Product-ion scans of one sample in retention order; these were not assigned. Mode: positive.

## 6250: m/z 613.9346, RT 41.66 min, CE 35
258.9052 (15) | 355.0632 (27) | 441.4998 (20) | 488.1048 (25) | 512.3392 (19) | 533.0001 (16) | 577.4435 (45) | 595.9190 (100) | 604.6951 (29)

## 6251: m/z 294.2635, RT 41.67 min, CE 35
100.9739 (3) | 231.1480 (4) | 249.1685 (100) | 253.1558 (4) | 254.1944 (1) | 266.3109 (1) | 276.1161 (8) | 277.0781 (6)

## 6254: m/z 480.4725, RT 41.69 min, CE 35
353.2900 (53) | 359.8461 (88) | 384.0657 (19) | 388.9207 (39) | 399.0044 (49) | 416.8086 (24) | 421.2111 (22) | 434.2257 (67) | 435.4643 (19) | 444.0705 (28) | 445.1591 (51) | 461.2122 (19) | 462.3297 (100) | 463.2285 (24)

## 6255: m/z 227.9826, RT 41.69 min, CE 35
94.9342 (3) | 121.0926 (2) | 135.0872 (2) | 145.0792 (1) | 163.8307 (2) | 165.1592 (1) | 166.0935 (2) | 167.0788 (1) | 170.0360 (6) | 171.0515 (2) | 172.9764 (1) | 181.8760 (4) | 185.0249 (2) | 186.9164 (100) | 191.1103 (5) | 192.0883 (4) | 199.9707 (2) | 204.8270 (2) | 207.1827 (2) | 209.1167 (9) | 210.0560 (15)

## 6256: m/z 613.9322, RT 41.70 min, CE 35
304.0959 (39) | 447.4686 (24) | 481.0540 (24) | 514.8717 (100) | 539.3401 (13) | 540.1125 (15) | 550.7044 (42) | 554.1428 (22) | 598.8896 (11)

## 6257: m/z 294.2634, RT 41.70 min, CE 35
101.0521 (1) | 172.9355 (2) | 203.9841 (1) | 230.9592 (8) | 249.1252 (100) | 252.8675 (3) | 258.9692 (2) | 276.1557 (12)

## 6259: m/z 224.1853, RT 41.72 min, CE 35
165.0506 (2) | 178.0100 (4) | 180.0206 (1) | 182.8973 (66) | 200.8447 (5) | 206.9587 (100) | 208.0625 (8)

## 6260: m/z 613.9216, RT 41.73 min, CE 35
282.0327 (46) | 356.0743 (49) | 357.0630 (30) | 440.1132 (37) | 509.7606 (47) | 516.4846 (30) | 559.0251 (48) | 568.2162 (38) | 569.2991 (30) | 572.4850 (74) | 595.8452 (100)

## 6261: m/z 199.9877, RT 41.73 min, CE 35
68.9801 (2) | 80.9300 (1) | 81.9931 (1) | 82.8802 (2) | 83.8976 (2) | 94.0236 (1) | 96.0510 (1) | 96.9704 (4) | 97.9627 (1) | 100.0517 (1) | 101.1359 (2) | 107.9689 (1) | 111.0696 (3) | 112.0499 (2) | 113.8685 (1) | 121.9579 (1) | 157.1654 (2) | 158.8539 (100) | 163.1555 (1) | 181.2083 (7) | 182.0796 (6) | 182.9943 (4)

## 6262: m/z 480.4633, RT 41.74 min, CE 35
258.2411 (44) | 282.3154 (13) | 307.1894 (9) | 333.9980 (20) | 362.0099 (16) | 378.2182 (25) | 417.4248 (14) | 419.2151 (20) | 420.9252 (40) | 427.2331 (21) | 434.3805 (13) | 435.2567 (7) | 435.9457 (44) | 438.7604 (18) | 444.0342 (34) | 445.1168 (34) | 458.1961 (58) | 461.9823 (100) | 463.1069 (29)

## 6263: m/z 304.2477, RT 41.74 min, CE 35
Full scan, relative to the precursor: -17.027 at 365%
113.0523 (3) | 123.1096 (3) | 136.8206 (2) | 141.1647 (3) | 168.9625 (2) | 169.9093 (2) | 183.0678 (8) | 196.8092 (3) | 199.2390 (4) | 222.9041 (3) | 241.0449 (28) | 244.0049 (2) | 258.1479 (5) | 259.0886 (21) | 261.0606 (2) | 262.8997 (28) | 268.9694 (9) | 272.1202 (2) | 274.2341 (3) | 276.2086 (3) | 286.1776 (41) | 286.9772 (100)

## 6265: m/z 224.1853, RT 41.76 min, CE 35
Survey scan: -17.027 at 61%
153.0351 (1) | 164.9371 (2) | 178.1155 (1) | 182.9388 (70) | 188.1274 (2) | 200.8462 (4) | 207.0420 (100) | 208.0434 (9)

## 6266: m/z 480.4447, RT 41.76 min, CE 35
153.9117 (54) | 175.2195 (46) | 263.1381 (59) | 267.2061 (26) | 291.9930 (56) | 299.2727 (63) | 313.1941 (30) | 337.1709 (22) | 384.3420 (99) | 393.1013 (61) | 423.1390 (22) | 433.9975 (100) | 438.8979 (50) | 441.1516 (53) | 444.9990 (40) | 461.0777 (20) | 463.5320 (76) | 464.1922 (16) | 470.8517 (34)

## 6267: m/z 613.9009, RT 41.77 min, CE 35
264.8834 (37) | 373.1865 (23) | 399.0290 (70) | 453.9933 (20) | 533.5154 (27) | 567.3812 (89) | 595.9361 (100) | 596.5419 (44) | 599.8511 (37) | 605.2802 (29)

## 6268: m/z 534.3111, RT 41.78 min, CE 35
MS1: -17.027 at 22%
235.1611 (1) | 278.9237 (5) | 311.2322 (1) | 322.9928 (1) | 414.9764 (1) | 429.1721 (1) | 475.3494 (1) | 498.2188 (2) | 499.0955 (7) | 517.2343 (100)

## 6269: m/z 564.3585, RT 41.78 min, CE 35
177.2121 (1) | 309.0669 (2) | 353.1927 (1) | 397.3319 (1) | 441.0520 (2) | 459.2837 (2) | 503.3852 (1) | 529.1281 (1) | 547.2910 (100)

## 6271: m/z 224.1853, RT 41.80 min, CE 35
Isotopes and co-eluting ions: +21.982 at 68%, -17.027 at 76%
154.0508 (1) | 164.8881 (2) | 172.2009 (1) | 177.8782 (3) | 181.0874 (1) | 182.8995 (72) | 200.8046 (5) | 207.0193 (100) | 208.0690 (7) | 209.1714 (2)

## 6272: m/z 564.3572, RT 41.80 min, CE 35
221.0242 (2) | 353.0825 (2) | 371.2861 (1) | 441.2841 (3) | 459.2546 (3) | 484.7906 (1) | 518.6143 (1) | 528.8105 (1) | 547.1526 (100)

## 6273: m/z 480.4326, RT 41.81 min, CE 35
305.1031 (43) | 310.9755 (28) | 330.6834 (79) | 350.2141 (43) | 422.4058 (41) | 435.9883 (63) | 444.0555 (30) | 462.1180 (100) | 463.3696 (32) | 466.4657 (48)

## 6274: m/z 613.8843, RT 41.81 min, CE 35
221.0579 (45) | 268.1556 (39) | 308.1745 (33) | 316.9822 (25) | 337.2318 (43) | 340.2678 (40) | 357.0038 (37) | 413.4269 (27) | 518.1359 (19) | 528.1240 (37) | 570.4178 (85) | 578.0448 (43) | 585.4462 (100)

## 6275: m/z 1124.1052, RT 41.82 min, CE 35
965.0226 (86) | 1000.8169 (100)

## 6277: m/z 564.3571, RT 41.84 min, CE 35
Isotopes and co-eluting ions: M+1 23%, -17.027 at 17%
265.1486 (2) | 309.2489 (1) | 353.0529 (3) | 459.2475 (3) | 503.2994 (3) | 547.2026 (100)

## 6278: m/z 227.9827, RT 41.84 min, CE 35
109.0169 (3) | 120.8588 (2) | 127.1472 (1) | 130.1740 (1) | 134.1053 (1) | 135.1039 (1) | 138.8375 (2) | 168.9633 (6) | 170.0078 (1) | 170.9773 (1) | 171.8846 (1) | 180.0934 (1) | 186.8463 (100) | 191.1331 (6) | 195.1601 (1) | 209.1177 (6) | 210.0661 (19) | 211.2226 (2)

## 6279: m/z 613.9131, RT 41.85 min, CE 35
356.7100 (58) | 358.9042 (29) | 367.3746 (71) | 394.9982 (32) | 422.2501 (32) | 495.1456 (53) | 570.6154 (35) | 590.9019 (100)

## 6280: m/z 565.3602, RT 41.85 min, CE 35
219.0639 (2) | 282.8549 (1) | 310.0031 (1) | 311.3075 (1) | 353.1046 (2) | 398.4401 (2) | 433.1854 (2) | 442.1445 (1) | 457.1752 (2) | 460.3996 (3) | 485.4891 (1) | 486.2476 (1) | 503.4814 (2) | 504.2042 (3) | 547.1457 (20) | 548.2906 (100)

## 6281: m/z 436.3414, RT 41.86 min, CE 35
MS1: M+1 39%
148.8567 (2) | 212.2560 (2) | 216.8525 (2) | 226.0293 (3) | 264.9592 (3) | 274.1935 (4) | 276.0164 (3) | 279.0967 (2) | 320.2184 (2) | 323.2958 (1) | 338.9078 (2) | 348.2710 (3) | 349.7696 (4) | 364.3936 (1) | 365.2309 (2) | 381.2563 (2) | 381.9664 (2) | 390.9218 (13) | 392.0674 (100) | 394.3769 (4) | 419.0239 (17) | 420.2628 (8)

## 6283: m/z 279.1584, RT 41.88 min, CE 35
94.9387 (1) | 111.0527 (2) | 145.0406 (2) | 149.0209 (22) | 167.0105 (3) | 181.2019 (1) | 204.7746 (100) | 219.7509 (2) | 221.0698 (2) | 238.1688 (2) | 243.0956 (3) | 251.1377 (2) | 253.1595 (1) | 261.1287 (11) | 262.1307 (2) | 263.1613 (2)

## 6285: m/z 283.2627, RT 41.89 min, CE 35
93.0579 (4) | 95.0253 (18) | 107.0598 (6) | 109.0748 (12) | 121.0820 (9) | 123.0325 (8) | 135.0426 (20) | 137.0690 (9) | 138.9980 (5) | 149.1310 (18) | 163.2060 (7) | 165.0381 (6) | 177.1486 (4) | 223.2045 (5) | 225.1934 (5) | 236.9482 (5) | 241.1244 (13) | 241.9072 (4) | 247.2834 (41) | 265.1866 (100) | 266.9753 (5) | 268.0772 (4)

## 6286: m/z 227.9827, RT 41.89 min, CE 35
88.0293 (3) | 95.0363 (3) | 129.9722 (1) | 155.8384 (1) | 162.9851 (1) | 165.0559 (1) | 169.1380 (3) | 170.1045 (3) | 186.9452 (100) | 191.0776 (3) | 193.1344 (1) | 199.9509 (2) | 209.2227 (8) | 210.1172 (12) | 211.0767 (2) | 212.9032 (1)

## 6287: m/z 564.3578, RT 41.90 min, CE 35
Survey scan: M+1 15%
175.1385 (2) | 222.1269 (1) | 266.0938 (3) | 289.2782 (1) | 309.3726 (2) | 372.1067 (2) | 485.9943 (1) | 504.2551 (2) | 523.8582 (1) | 547.1417 (19) | 548.2957 (100) | 550.9749 (1)

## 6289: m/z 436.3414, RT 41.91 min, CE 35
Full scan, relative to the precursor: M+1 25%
149.0072 (4) | 259.7961 (1) | 279.1041 (2) | 373.1746 (2) | 375.8275 (1) | 385.3333 (1) | 390.3512 (15) | 391.0144 (100) | 393.3495 (1) | 394.8538 (3) | 409.2490 (1) | 418.2430 (3)

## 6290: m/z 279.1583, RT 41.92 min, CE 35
148.9826 (26) | 167.0314 (5) | 177.0400 (2) | 196.9690 (1) | 203.0013 (1) | 204.8895 (100) | 216.2676 (2) | 218.9954 (2) | 220.0757 (2) | 222.8299 (1) | 233.1627 (2) | 237.2985 (3) | 243.2238 (5) | 251.1592 (2) | 262.1114 (2)

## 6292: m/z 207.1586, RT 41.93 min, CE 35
89.0308 (22) | 119.0318 (3) | 128.8792 (1) | 133.0932 (53) | 144.9327 (29) | 151.0602 (100) | 161.1132 (2) | 162.9698 (1) | 165.9701 (2) | 179.0450 (2) | 188.9936 (12)

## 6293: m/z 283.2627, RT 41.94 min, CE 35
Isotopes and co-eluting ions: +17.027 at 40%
80.9532 (4) | 92.9892 (4) | 94.9579 (22) | 97.0237 (5) | 107.1022 (10) | 109.1138 (14) | 120.9641 (12) | 123.0571 (8) | 135.1406 (13) | 136.9700 (5) | 149.1095 (14) | 150.9751 (3) | 163.0871 (8) | 177.1173 (4) | 213.0951 (5) | 224.9323 (3) | 237.0085 (6) | 237.8798 (3) | 242.1922 (3) | 247.2435 (53) | 265.1958 (100) | 267.0195 (5)

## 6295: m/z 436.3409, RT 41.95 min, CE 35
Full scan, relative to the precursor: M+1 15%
148.8442 (3) | 260.8101 (2) | 279.1444 (2) | 362.9139 (1) | 373.1462 (1) | 390.2872 (3) | 391.0901 (100) | 395.0853 (2) | 417.7139 (2)

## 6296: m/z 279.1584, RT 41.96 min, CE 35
94.9312 (2) | 109.1386 (1) | 141.0376 (1) | 148.9746 (25) | 166.9677 (5) | 183.1217 (1) | 201.2004 (1) | 203.0880 (1) | 204.8623 (100) | 221.0846 (3) | 223.0992 (2) | 233.0448 (2) | 235.0472 (1) | 235.9995 (2) | 237.2175 (2) | 243.1310 (2) | 250.9971 (3) | 261.2370 (11)

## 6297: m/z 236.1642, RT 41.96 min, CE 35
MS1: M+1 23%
151.0501 (9) | 166.0028 (100) | 180.1403 (1) | 217.9668 (1) | 221.1050 (3)

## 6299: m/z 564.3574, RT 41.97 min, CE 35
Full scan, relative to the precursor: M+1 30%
177.1632 (1) | 265.2746 (2) | 267.1122 (2) | 309.0274 (1) | 459.4191 (2) | 504.0068 (1) | 547.4713 (22) | 548.2869 (100)

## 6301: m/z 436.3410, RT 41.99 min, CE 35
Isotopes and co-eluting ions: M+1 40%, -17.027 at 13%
143.1045 (1) | 149.0992 (3) | 278.8978 (4) | 355.2473 (2) | 391.0438 (100) | 412.2201 (1) | 418.2972 (4) | 419.1831 (3)

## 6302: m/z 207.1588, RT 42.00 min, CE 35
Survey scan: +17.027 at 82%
86.9877 (1) | 88.9669 (22) | 100.9386 (2) | 107.0545 (3) | 118.8521 (4) | 122.9686 (1) | 132.9579 (67) | 145.0797 (37) | 147.0165 (1) | 149.0285 (2) | 151.0766 (100) | 165.9231 (3) | 189.1593 (12) | 191.1934 (3)

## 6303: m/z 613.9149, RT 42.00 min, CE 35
283.0644 (19) | 356.0141 (23) | 358.8744 (31) | 410.3260 (16) | 449.3467 (50) | 456.4885 (26) | 507.4537 (46) | 533.7971 (100) | 557.7661 (23) | 567.5764 (35) | 574.6998 (57) | 576.1960 (39) | 578.8734 (27) | 595.9617 (99) | 597.3589 (58)

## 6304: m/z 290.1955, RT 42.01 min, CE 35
151.1039 (4) | 169.0878 (6) | 173.0520 (6) | 185.0714 (5) | 202.0162 (7) | 213.0375 (6) | 227.0101 (90) | 231.1259 (5) | 232.0526 (7) | 233.0321 (4) | 244.0419 (5) | 245.0896 (21) | 245.9159 (4) | 247.8971 (4) | 248.9456 (11) | 255.3073 (8) | 258.8334 (9) | 262.1438 (9) | 267.1059 (9) | 272.1480 (83) | 272.9797 (100) | 277.9660 (7)

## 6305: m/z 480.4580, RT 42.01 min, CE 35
163.1993 (19) | 342.9286 (24) | 344.9762 (23) | 374.0674 (10) | 386.0113 (27) | 417.2482 (9) | 419.1483 (21) | 420.7456 (48) | 422.3319 (9) | 434.0355 (19) | 438.9713 (12) | 462.2548 (100) | 463.0210 (7) | 464.1978 (14) | 470.8022 (35)

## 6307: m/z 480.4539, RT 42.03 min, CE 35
178.0242 (42) | 306.2979 (13) | 350.4309 (38) | 371.7736 (22) | 390.0122 (31) | 399.4348 (24) | 420.9023 (40) | 423.3275 (9) | 433.9284 (26) | 438.9034 (22) | 443.9930 (30) | 445.2650 (33) | 454.0296 (15) | 462.0622 (53) | 463.0886 (100)

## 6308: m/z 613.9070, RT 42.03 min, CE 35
307.2618 (35) | 357.9352 (78) | 428.1168 (24) | 498.6609 (21) | 499.4145 (21) | 515.4919 (28) | 563.1108 (39) | 567.8868 (100) | 573.0060 (28) | 578.1372 (31) | 585.1658 (61) | 595.6599 (21)

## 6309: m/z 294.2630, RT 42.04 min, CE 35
115.0745 (1) | 172.9884 (2) | 231.0465 (3) | 245.1777 (1) | 249.0660 (100) | 252.8847 (3) | 259.0349 (2) | 276.1465 (7) | 277.0014 (3)

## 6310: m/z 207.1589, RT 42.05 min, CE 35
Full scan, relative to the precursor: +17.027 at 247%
89.0054 (19) | 94.9570 (1) | 100.9379 (1) | 107.1131 (1) | 109.1346 (2) | 119.1248 (1) | 123.1223 (1) | 133.0280 (52) | 145.0041 (28) | 149.1977 (2) | 150.9550 (100) | 160.9728 (1) | 166.0265 (3) | 178.9966 (2) | 189.0149 (12)

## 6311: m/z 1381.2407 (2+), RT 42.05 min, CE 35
1344.9061 (100)

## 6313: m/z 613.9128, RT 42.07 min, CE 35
306.3082 (33) | 340.8086 (21) | 355.8388 (52) | 356.8445 (77) | 364.9665 (30) | 434.0278 (35) | 444.1997 (60) | 551.7213 (38) | 552.4954 (58) | 578.1570 (48) | 595.9022 (100) | 597.5229 (35) | 611.4871 (90)

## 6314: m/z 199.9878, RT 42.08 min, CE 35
66.9886 (1) | 69.0000 (2) | 81.9815 (2) | 83.0385 (2) | 83.9969 (1) | 85.9572 (2) | 94.0601 (2) | 97.9156 (2) | 107.9480 (1) | 111.0922 (2) | 115.0579 (2) | 126.0930 (1) | 142.9865 (1) | 158.9138 (100) | 163.0091 (2) | 176.9062 (2) | 181.0867 (4) | 182.0476 (6) | 183.0585 (3)

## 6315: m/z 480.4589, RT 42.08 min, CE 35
173.1149 (10) | 215.0863 (31) | 316.9017 (12) | 317.7726 (9) | 322.2920 (38) | 367.1476 (9) | 391.0475 (21) | 406.3469 (8) | 420.2433 (19) | 425.0070 (10) | 434.1398 (8) | 435.0798 (34) | 439.2368 (37) | 443.5388 (15) | 445.0599 (76) | 451.0161 (29) | 453.6710 (74) | 462.0780 (100) | 463.1751 (92)

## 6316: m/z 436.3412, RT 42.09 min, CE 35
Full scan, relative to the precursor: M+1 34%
148.8752 (3) | 254.0200 (3) | 266.8228 (3) | 283.0095 (3) | 307.1870 (4) | 324.2052 (3) | 328.2230 (3) | 340.1911 (5) | 370.0735 (4) | 373.9371 (13) | 376.1607 (3) | 377.9264 (18) | 383.7207 (6) | 391.3963 (45) | 392.1411 (100) | 394.1100 (2) | 395.7736 (2) | 409.2385 (4) | 412.1208 (3) | 413.7695 (3) | 419.1491 (24) | 420.3827 (2)

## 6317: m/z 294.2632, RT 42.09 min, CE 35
173.0434 (2) | 211.0421 (1) | 231.0314 (3) | 249.0679 (100) | 252.9854 (2) | 258.7957 (1) | 275.9888 (4) | 276.9678 (6)

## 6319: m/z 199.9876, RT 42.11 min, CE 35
82.9498 (2) | 84.0086 (2) | 93.0932 (1) | 94.0644 (1) | 97.0687 (1) | 97.9980 (2) | 107.9639 (2) | 111.0124 (2) | 112.0913 (1) | 121.0584 (1) | 121.9222 (3) | 124.8798 (1) | 156.8778 (1) | 158.8196 (100) | 163.0994 (1) | 172.1351 (1) | 181.0082 (2) | 182.0682 (5) | 183.0801 (4)

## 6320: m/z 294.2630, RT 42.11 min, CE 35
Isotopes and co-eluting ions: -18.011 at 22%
110.8636 (1) | 140.9860 (1) | 173.2134 (2) | 231.1492 (1) | 249.0720 (100) | 252.8734 (4) | 276.1218 (8) | 277.2007 (3)

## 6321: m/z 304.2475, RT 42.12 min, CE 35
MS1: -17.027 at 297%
133.9671 (5) | 140.9546 (6) | 147.1362 (4) | 162.8319 (5) | 168.9003 (11) | 180.0180 (5) | 183.0170 (40) | 184.7817 (8) | 209.0730 (6) | 223.0316 (12) | 241.0970 (84) | 247.0335 (5) | 258.3004 (19) | 259.0522 (24) | 262.9435 (37) | 268.9550 (12) | 276.9031 (3) | 280.7599 (6) | 281.9863 (5) | 284.0463 (3) | 286.3101 (67) | 287.0623 (100)

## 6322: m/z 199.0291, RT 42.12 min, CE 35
68.9440 (42) | 71.9532 (19) | 78.9420 (21) | 80.9496 (46) | 82.9239 (77) | 85.0065 (13) | 86.0279 (21) | 93.0018 (43) | 95.0353 (45) | 96.8564 (97) | 99.9547 (30) | 106.9733 (53) | 109.0302 (14) | 111.0362 (48) | 114.0271 (25) | 121.0033 (49) | 125.0564 (16) | 127.9709 (17) | 139.1029 (14) | 157.9340 (100) | 163.0943 (20) | 181.1622 (45)

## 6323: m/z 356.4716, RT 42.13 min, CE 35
161.9529 (6) | 175.0435 (7) | 223.1648 (3) | 251.2495 (2) | 265.3268 (5) | 268.1159 (22) | 275.0768 (4) | 281.1613 (5) | 283.1933 (3) | 284.2607 (5) | 287.9192 (3) | 293.0455 (11) | 295.3512 (2) | 296.2780 (7) | 298.3066 (3) | 311.2367 (4) | 312.8393 (2) | 314.7703 (24) | 320.1951 (6) | 321.0553 (8) | 338.3615 (100) | 339.2782 (23)

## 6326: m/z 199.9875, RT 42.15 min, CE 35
81.0832 (2) | 82.9295 (2) | 96.0445 (2) | 97.0637 (1) | 98.0753 (2) | 106.9381 (1) | 107.8721 (1) | 111.0276 (2) | 111.9674 (2) | 122.0842 (2) | 158.9247 (100) | 176.8778 (2) | 181.1272 (2) | 182.0062 (2) | 182.9823 (3)

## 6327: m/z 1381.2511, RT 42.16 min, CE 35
944.5846 (100)

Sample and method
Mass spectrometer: LTQ-FT (Thermo Fisher Scientific)
This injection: blank or medium control
Study: LC-MS analysis of parsley
Repository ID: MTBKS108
